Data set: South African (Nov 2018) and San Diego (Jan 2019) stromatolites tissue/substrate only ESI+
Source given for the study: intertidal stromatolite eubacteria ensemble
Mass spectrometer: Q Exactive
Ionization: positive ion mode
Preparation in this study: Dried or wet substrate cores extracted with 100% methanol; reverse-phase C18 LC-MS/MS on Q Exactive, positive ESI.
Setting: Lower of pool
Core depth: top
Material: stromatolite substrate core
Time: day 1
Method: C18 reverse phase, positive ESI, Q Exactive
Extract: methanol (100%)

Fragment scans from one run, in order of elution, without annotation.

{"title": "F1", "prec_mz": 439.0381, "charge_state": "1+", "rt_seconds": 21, "mz": [96.9218, 165.0293, 203.0524, 277.0905, 365.1048, 381.0803], "intensity": [100, 4, 10, 10, 35, 8]}

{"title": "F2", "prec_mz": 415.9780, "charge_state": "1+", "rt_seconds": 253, "mz": [75.9651, 84.0110, 168.0438, 191.8852, 233.0825, 260.0697, 261.0787, 269.7958, 274.0795, 288.0647, 325.9247, 379.3410, 397.9701, 415.9778], "intensity": [3, 3, 8, 3, 14, 8, 20, 3, 3, 11, 3, 3, 5, 100]}

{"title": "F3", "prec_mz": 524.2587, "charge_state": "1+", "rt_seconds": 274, "mz": [133.9909, 134.9990, 191.0486, 192.0567, 421.1943, 437.1903, 480.2718, 524.2578], "intensity": [3, 3, 74, 8, 7, 100, 3, 18]}

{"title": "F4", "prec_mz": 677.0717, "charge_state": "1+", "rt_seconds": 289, "mz": [94.9244, 197.9848, 242.0043, 251.0055, 263.0217, 288.0204, 360.9954, 372.0764, 375.0082, 375.0494, 393.0570, 417.0560, 418.0642, 436.0743, 579.0352, 677.0716], "intensity": [3, 3, 30, 10, 4, 4, 4, 6, 9, 5, 34, 9, 93, 100, 6, 5]}

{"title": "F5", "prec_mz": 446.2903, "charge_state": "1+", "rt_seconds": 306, "mz": [91.0067, 100.0799, 133.0647, 174.0388, 186.0383, 446.2893], "intensity": [1, 1, 1, 12, 3, 100]}

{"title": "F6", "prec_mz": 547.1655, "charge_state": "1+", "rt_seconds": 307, "mz": [385.1350, 396.1252, 397.1349, 398.1425, 399.1228, 412.1185, 425.1270, 474.1721, 490.1678, 491.1758, 501.1574, 518.1596, 519.0894, 519.1703, 547.1647], "intensity": [3, 3, 16, 19, 2, 2, 5, 3, 9, 45, 2, 4, 2, 96, 100]}

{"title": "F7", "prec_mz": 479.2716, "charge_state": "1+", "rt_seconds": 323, "mz": [97.0285, 104.9682, 138.9734, 164.9890, 194.9998, 218.9998, 237.0101, 479.2711], "intensity": [100, 5, 2, 6, 28, 3, 13, 83]}

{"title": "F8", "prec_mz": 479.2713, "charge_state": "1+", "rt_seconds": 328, "mz": [97.0284, 104.9679, 138.9730, 164.9888, 194.9996, 219.0004, 228.9817, 237.0104, 479.2712], "intensity": [100, 6, 4, 7, 31, 3, 2, 15, 85]}

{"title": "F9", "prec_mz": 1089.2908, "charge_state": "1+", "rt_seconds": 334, "mz": [213.2436, 330.9117, 488.1554, 489.1622, 499.1410, 516.1516, 517.1539, 522.3005, 528.1485, 544.1406, 545.1490, 742.7415, 874.7853, 925.5671, 1061.8068, 1073.6917], "intensity": [2, 3, 3, 17, 3, 5, 8, 3, 12, 8, 100, 3, 3, 3, 3, 3]}

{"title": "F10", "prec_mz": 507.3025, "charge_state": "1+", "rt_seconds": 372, "mz": [97.0285, 104.9678, 138.9730, 164.9891, 194.9995, 237.0102, 304.2636, 488.3305, 507.3023], "intensity": [100, 4, 3, 5, 30, 16, 2, 2, 85]}

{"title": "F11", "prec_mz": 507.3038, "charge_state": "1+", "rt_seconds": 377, "mz": [97.0284, 104.9681, 122.9786, 138.9737, 164.9889, 194.9996, 218.9995, 237.0101, 507.3043], "intensity": [100, 4, 2, 3, 5, 27, 3, 14, 85]}

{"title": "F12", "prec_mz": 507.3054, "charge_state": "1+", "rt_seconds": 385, "mz": [97.0285, 104.9681, 111.0442, 122.9790, 138.9735, 164.9898, 194.9999, 203.0296, 218.9995, 237.0096, 489.2909, 507.3080], "intensity": [100, 4, 3, 3, 4, 3, 30, 3, 4, 10, 2, 64]}

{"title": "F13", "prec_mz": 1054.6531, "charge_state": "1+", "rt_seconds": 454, "mz": [81.0702, 91.8644, 95.0857, 109.1014, 135.1167, 198.9284, 204.8653, 228.0018, 244.2273, 280.3017, 292.2995, 310.3110, 518.4897, 536.5037, 554.5151, 712.5295, 747.3582, 1001.2507], "intensity": [5, 3, 4, 4, 3, 3, 3, 4, 12, 4, 25, 21, 7, 100, 48, 4, 4, 4]}

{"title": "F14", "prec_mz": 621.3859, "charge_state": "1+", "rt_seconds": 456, "mz": [142.9377, 193.9180, 222.2141, 235.2045, 447.2270, 533.2551, 538.8163, 561.2489, 621.3907], "intensity": [7, 5, 6, 5, 6, 7, 6, 16, 100]}

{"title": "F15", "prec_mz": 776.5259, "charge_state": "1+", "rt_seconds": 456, "mz": [113.0597, 349.1987, 392.3134, 461.2508, 689.4595, 702.4913, 776.5236], "intensity": [3, 25, 4, 11, 100, 8, 18]}

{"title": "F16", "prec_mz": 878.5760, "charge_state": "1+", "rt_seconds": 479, "mz": [85.0285, 322.9223, 349.1984, 461.2509, 637.7689, 791.5076, 804.5283, 878.5715], "intensity": [6, 5, 47, 18, 5, 100, 6, 15]}

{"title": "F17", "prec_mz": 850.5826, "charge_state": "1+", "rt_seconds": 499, "mz": [81.8722, 86.0967, 168.9292, 242.2479, 252.2686, 270.2793, 288.2903, 494.4943, 512.5038, 633.1572, 667.4912, 718.1218, 791.4857, 845.4800], "intensity": [5, 16, 6, 29, 16, 30, 8, 100, 55, 6, 48, 5, 10, 6]}

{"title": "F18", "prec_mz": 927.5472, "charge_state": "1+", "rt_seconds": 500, "mz": [168.8147, 529.2066, 571.2194, 589.2302, 617.2244, 631.2434, 649.2519, 830.0040], "intensity": [5, 6, 100, 18, 6, 11, 14, 5]}

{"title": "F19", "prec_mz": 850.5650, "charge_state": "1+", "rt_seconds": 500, "mz": [81.0702, 86.0964, 95.0853, 145.1621, 242.2478, 252.2692, 261.0277, 270.2794, 288.2907, 323.9910, 329.2103, 347.2188, 387.2525, 394.1477, 494.4933, 512.5040, 641.5658, 667.3776, 667.4910, 791.4826, 850.5611], "intensity": [2, 19, 3, 2, 11, 12, 2, 10, 4, 3, 4, 4, 9, 3, 50, 21, 3, 5, 100, 13, 3]}

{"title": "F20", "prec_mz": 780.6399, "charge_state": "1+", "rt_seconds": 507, "mz": [118.0864, 184.0717, 205.1020, 236.1502, 252.1442, 342.1314, 342.1865, 375.4280, 377.6504, 389.3020, 431.2550, 454.3167, 454.3876, 467.8100, 498.3116, 498.3767, 516.3896, 750.6554, 780.6368], "intensity": [32, 7, 5, 6, 88, 6, 5, 5, 5, 5, 6, 6, 11, 6, 8, 41, 49, 6, 100]}

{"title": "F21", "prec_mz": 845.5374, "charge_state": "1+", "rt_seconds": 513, "mz": [84.8764, 84.8808, 85.0286, 112.8795, 184.0738, 347.2198, 428.3867, 499.8783, 521.3068, 565.2973, 845.5377], "intensity": [4, 5, 6, 4, 16, 43, 4, 4, 6, 6, 100]}

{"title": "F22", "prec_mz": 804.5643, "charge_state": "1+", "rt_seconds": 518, "mz": [113.0597, 142.1243, 161.1345, 236.1494, 285.2454, 349.1988, 420.3461, 461.2509, 717.4915, 730.5208, 786.5856, 804.5601], "intensity": [3, 2, 2, 3, 3, 25, 2, 13, 100, 6, 5, 20]}

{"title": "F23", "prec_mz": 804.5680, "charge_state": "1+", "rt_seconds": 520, "mz": [81.0701, 93.0700, 95.0857, 109.1014, 113.0599, 119.0857, 133.1015, 142.1231, 161.1322, 175.1484, 236.1487, 241.1954, 259.2061, 285.2428, 333.2439, 349.1987, 420.3448, 461.2514, 717.4912, 730.5231, 786.5847, 804.5591], "intensity": [2, 2, 4, 2, 2, 3, 2, 3, 6, 3, 2, 4, 5, 14, 4, 23, 2, 14, 100, 8, 3, 21]}

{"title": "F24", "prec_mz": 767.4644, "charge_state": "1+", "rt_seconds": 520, "mz": [79.0546, 104.0751, 236.1487, 265.2733, 365.6720, 390.0553, 489.4847, 491.2618, 517.2778, 749.5716, 767.4678], "intensity": [4, 4, 8, 5, 5, 5, 9, 16, 13, 10, 100]}

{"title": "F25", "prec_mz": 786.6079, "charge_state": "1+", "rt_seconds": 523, "mz": [86.0966, 124.9999, 184.0735, 699.5531, 786.6141], "intensity": [11, 4, 100, 10, 7]}

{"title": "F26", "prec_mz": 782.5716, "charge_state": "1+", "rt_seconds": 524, "mz": [101.9976, 111.9858, 144.1017, 236.1492, 252.1447, 253.1485, 293.8856, 331.9755, 456.3682, 474.3797, 492.3907, 512.3199, 624.6971, 697.0635, 750.5512, 782.5667], "intensity": [5, 5, 18, 100, 11, 8, 6, 7, 23, 43, 6, 15, 7, 7, 69, 83]}

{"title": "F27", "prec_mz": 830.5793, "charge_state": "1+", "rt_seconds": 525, "mz": [86.0964, 91.8649, 94.1084, 184.0733, 331.7461, 349.1985, 461.2489, 727.5038, 743.5060, 756.5366, 830.5713], "intensity": [4, 3, 3, 17, 3, 34, 14, 3, 100, 9, 23]}

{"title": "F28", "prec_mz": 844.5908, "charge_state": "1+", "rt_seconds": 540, "mz": [140.0681, 319.2237, 347.2197, 361.2365, 387.2512, 417.3000, 441.2607, 459.2726, 699.5186, 723.5171, 727.5123, 741.5283, 757.5226, 782.5900, 785.5219, 844.5908], "intensity": [4, 3, 52, 2, 7, 4, 6, 9, 9, 100, 19, 5, 20, 2, 3, 8]}

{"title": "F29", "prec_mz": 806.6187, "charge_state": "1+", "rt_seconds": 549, "mz": [81.0701, 95.0854, 100.1122, 144.1020, 162.1124, 165.1277, 236.1493, 261.2216, 285.2428, 289.2164, 335.2573, 482.3837, 500.3940, 506.3479, 524.3583, 788.6031, 806.6125], "intensity": [3, 4, 3, 14, 4, 3, 69, 3, 5, 6, 4, 9, 13, 11, 29, 100, 27]}

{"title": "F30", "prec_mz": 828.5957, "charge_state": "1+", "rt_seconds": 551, "mz": [85.0285, 113.0598, 184.0734, 249.1454, 319.2231, 347.2194, 459.2728, 587.4293, 725.5316, 741.5275, 769.5226, 828.5966], "intensity": [3, 4, 3, 2, 2, 34, 3, 7, 5, 100, 4, 13]}
